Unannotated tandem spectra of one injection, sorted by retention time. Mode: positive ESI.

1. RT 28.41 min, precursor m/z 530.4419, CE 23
58.079 81
79.900 100
175.147 98
264.209 78
462.858 88
479.797 90

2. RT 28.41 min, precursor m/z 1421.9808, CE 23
157.073 22
372.391 19
426.462 25
640.108 25
849.399 22
934.388 23
1049.160 23
1153.283 27
1421.969 100

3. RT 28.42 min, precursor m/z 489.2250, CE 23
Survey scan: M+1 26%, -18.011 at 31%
245.145 9
295.173 10
352.385 9
356.749 10
418.996 19
489.227 100

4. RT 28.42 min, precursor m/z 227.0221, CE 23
51.305 74
81.823 72
87.998 68
90.977 100
96.361 69
160.892 66
182.620 70
200.737 76

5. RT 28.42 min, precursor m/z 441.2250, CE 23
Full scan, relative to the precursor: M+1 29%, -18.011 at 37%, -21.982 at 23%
59.080 100
68.018 98
82.081 78
101.092 72
155.168 78
221.967 85
316.255 83

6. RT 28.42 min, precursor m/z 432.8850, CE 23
62.784 94
92.209 91
97.375 98
100.750 90
340.063 100
388.952 86

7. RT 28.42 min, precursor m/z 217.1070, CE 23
155.070 35
202.087 21
217.106 100

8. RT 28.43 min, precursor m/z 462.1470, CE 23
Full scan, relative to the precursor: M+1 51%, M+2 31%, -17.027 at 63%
93.945 49
155.079 56
175.836 54
202.089 100
257.162 50
273.049 53
368.267 49

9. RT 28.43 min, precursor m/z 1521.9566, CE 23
166.636 20
187.346 23
213.133 21
441.473 24
713.849 28
1338.848 24
1410.820 25
1521.962 100

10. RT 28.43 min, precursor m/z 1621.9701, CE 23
152.149 22
166.859 19
172.512 21
191.566 23
239.349 22
304.087 22
480.155 25
647.586 27
742.229 19
785.493 23
806.623 22
832.150 23
917.383 21
994.870 19
1075.648 22
1137.568 23
1621.977 100

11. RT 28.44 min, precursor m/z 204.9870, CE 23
82.115 7
88.978 26
204.987 100

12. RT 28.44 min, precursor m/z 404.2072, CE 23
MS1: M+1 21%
62.073 100
75.988 88
238.049 89
328.876 100
379.211 95

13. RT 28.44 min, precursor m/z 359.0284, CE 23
53.237 100
61.707 84
85.803 82
129.528 80
174.989 90

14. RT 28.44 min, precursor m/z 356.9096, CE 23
73.047 100
167.843 67
169.969 71
194.217 60
200.978 63
218.087 65

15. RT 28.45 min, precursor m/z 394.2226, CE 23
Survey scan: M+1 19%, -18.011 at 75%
54.046 100
62.008 80
110.060 76
118.029 85
173.941 76
343.911 90
344.011 95

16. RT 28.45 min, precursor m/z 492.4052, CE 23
76.979 71
76.982 96
83.009 100
83.927 90
143.068 85
261.720 82
362.245 93

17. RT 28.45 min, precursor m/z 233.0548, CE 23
56.274 11
62.854 9
67.141 10
86.294 9
87.737 10
88.978 10
96.482 9
103.681 9
233.055 100

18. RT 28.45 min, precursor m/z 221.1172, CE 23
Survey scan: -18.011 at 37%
72.055 7
85.990 8
88.978 8
90.977 27
135.026 9
221.117 100

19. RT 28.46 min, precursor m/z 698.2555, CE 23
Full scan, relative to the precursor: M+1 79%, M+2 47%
221.084 45
239.095 61
295.103 100
369.122 63
575.525 19
681.492 24
681.870 23

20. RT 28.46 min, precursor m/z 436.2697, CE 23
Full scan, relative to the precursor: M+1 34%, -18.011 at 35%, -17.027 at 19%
60.021 48
76.069 40
128.073 44
202.066 100
305.279 44

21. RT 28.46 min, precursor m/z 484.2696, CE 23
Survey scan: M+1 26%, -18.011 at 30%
81.597 100
189.470 77
202.795 75
218.426 73
308.744 73
468.078 77

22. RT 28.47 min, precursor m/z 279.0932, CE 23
56.972 15
80.948 23
99.990 15
124.107 13
246.261 15
279.093 100

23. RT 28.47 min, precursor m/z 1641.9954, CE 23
180.401 92
180.879 84
206.510 81
240.439 76
333.382 88
350.210 92
470.113 100

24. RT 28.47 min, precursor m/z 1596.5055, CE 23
169.879 75
169.927 77
201.805 100
221.027 90
221.074 78
227.463 76
260.205 80
279.557 88
418.911 77
459.340 82
479.881 77
484.425 76
522.858 83
552.230 95
623.318 85
739.518 74
874.984 83
1164.276 86

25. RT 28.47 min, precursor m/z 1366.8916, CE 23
164.072 92
205.963 94
235.004 87
239.012 94
1028.533 86
1081.530 100
1174.312 83
1262.174 100

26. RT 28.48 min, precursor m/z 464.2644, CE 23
59.893 91
211.974 93
215.204 92
235.164 100
389.374 99

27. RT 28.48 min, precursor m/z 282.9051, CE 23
50.574 73
63.574 90
72.222 88
80.861 85
84.431 74
85.738 72
175.022 100

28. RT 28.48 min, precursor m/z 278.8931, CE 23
63.078 24
203.085 100
244.726 25
244.985 23

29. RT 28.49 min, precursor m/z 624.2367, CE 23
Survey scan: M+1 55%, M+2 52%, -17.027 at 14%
239.095 87
256.008 74
295.103 100
314.292 69
402.833 67
475.366 72
608.032 86

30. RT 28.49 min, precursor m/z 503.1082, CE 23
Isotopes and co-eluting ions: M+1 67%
128.995 26
149.045 50
149.982 18
167.055 41
172.932 20
202.066 35
240.925 18
281.052 27
299.062 99
315.177 18
318.751 19
338.161 21
415.037 100
501.425 19

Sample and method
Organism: Homo sapiens
MS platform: Thermo Orbitrap Exploris 240
Strain: HFF-hTERT fibroblasts
Time: 24 hours post infection
Treatment: mock infection
Material: cultured fibroblast cells
Run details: infection status: Uninfected
Title: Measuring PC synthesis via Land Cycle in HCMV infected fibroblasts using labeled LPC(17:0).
